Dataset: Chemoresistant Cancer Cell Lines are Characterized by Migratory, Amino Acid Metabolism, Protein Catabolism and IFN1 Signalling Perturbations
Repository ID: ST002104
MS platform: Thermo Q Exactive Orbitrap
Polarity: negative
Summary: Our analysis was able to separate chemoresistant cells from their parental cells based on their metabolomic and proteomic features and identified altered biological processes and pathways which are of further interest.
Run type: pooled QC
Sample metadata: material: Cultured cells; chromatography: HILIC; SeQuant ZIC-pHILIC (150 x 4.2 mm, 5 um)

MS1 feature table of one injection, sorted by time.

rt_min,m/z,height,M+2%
10.22,357.8198,7.7e5,-
10.22,330.9136,6.4e5,-
10.23,418.8422,2.4e6,-
10.23,188.0605,2.2e6,-
10.23,322.0412,1.0e6,-
10.23,89.0463,8.9e5,-
10.23,211.9963,8.4e5,-
10.23,89.4505,5.2e5,-
10.23,92.0673,5.1e5,-
10.25,320.9133,5.5e5,-
10.26,227.0043,1.9e6,-
10.28,91.0398,2.6e6,-
10.28,150.0167,1.1e6,-
10.29,320.0433,2.4e6,-
10.29,196.0281,1.4e6,-
10.29,235.0391,9.4e5,-
10.29,334.9891,8.6e5,-
10.29,775.2078,6.2e5,-
10.29,580.3696,5.9e5,-
10.31,112.9854,5.9e5,-
10.32,128.0560,2.8e6,-
10.32,739.4967,9.3e5,-
10.34,115.0396,5.8e5,-
10.35,127.3049,1.4e6,-
10.35,128.7716,1.4e6,-
10.35,539.1087,9.7e5,-
10.37,207.9673,1.9e6,-
10.38,367.1363,3.5e6,-
10.38,128.0726,2.1e6,-
10.38,127.9980,1.9e6,-
10.38,430.0533,9.7e5,-
10.40,229.9285,3.5e6,-
10.40,296.8998,1.3e6,-
10.40,320.8591,1.2e6,-
10.40,472.6295,6.2e5,-
10.41,279.0591,1.9e6,-
10.41,428.0544,1.5e6,-
10.41,407.9312,1.2e6,-
10.41,131.0421,1.0e6,-
10.41,283.8007,6.8e5,-
10.43,339.1223,1.2e6,-
10.43,134.0489,1.1e6,-
10.44,388.1151,1.8e6,-
10.44,368.1296,1.3e6,-
10.44,298.8978,1.3e6,-
10.44,237.1371,1.2e6,-
10.44,228.9342,1.2e6,-
10.44,325.8293,1.1e6,-
10.44,494.7285,1.1e6,-
10.44,315.8687,1.0e6,-
10.44,183.1388,8.9e5,-
10.46,216.9673,1.5e6,-
10.46,409.7919,1.5e6,-
10.46,127.3078,8.4e5,-
10.46,316.8446,6.7e5,-
10.46,92.0673,6.4e5,-
10.47,128.0106,2.0e6,-
10.47,128.7681,1.0e6,-
10.49,259.0827,1.4e6,-
10.49,209.9655,1.1e6,-
10.49,387.8304,9.5e5,-
10.49,198.8645,8.1e5,-
10.49,406.7989,7.1e5,-
10.50,497.1712,1.5e6,-
10.50,129.0279,5.9e5,-
10.55,128.0751,9.8e5,-
10.55,409.9298,9.6e5,-
10.56,952.3870,9.5e5,-
10.56,297.7653,6.1e5,-
10.58,237.1311,1.3e6,-
10.58,496.7268,1.1e6,-
10.59,237.1107,2.2e6,-
10.59,127.9954,1.4e6,-
10.59,199.1336,6.4e5,-
10.61,951.3858,1.8e6,-
10.61,206.8354,8.6e5,-
10.62,196.8663,2.9e6,-
10.62,301.0873,1.0e6,-
10.62,119.0347,8.9e5,-
10.62,199.1700,5.2e5,-
10.64,953.3831,6.7e5,-
10.65,478.1890,1.5e6,-
10.67,1189.4805,9.2e5,-
10.67,278.1238,6.6e5,-
10.68,237.0710,2.8e6,-
10.68,237.1233,2.3e6,-
10.68,537.1106,1.6e6,-
10.68,285.7990,1.2e6,-
10.68,448.1783,9.9e5,-
10.70,237.0502,1.2e6,-
10.72,130.0701,7.8e5,-
10.72,365.7308,6.2e5,-
10.72,146.0523,3.7e5,-
10.73,320.9133,1.1e6,-
10.73,363.7327,5.5e5,-
10.75,237.0442,1.1e6,-
10.75,407.8481,8.6e5,-
10.75,98.9334,5.1e5,-
10.75,275.8551,4.1e5,-
10.76,354.1695,2.5e6,-
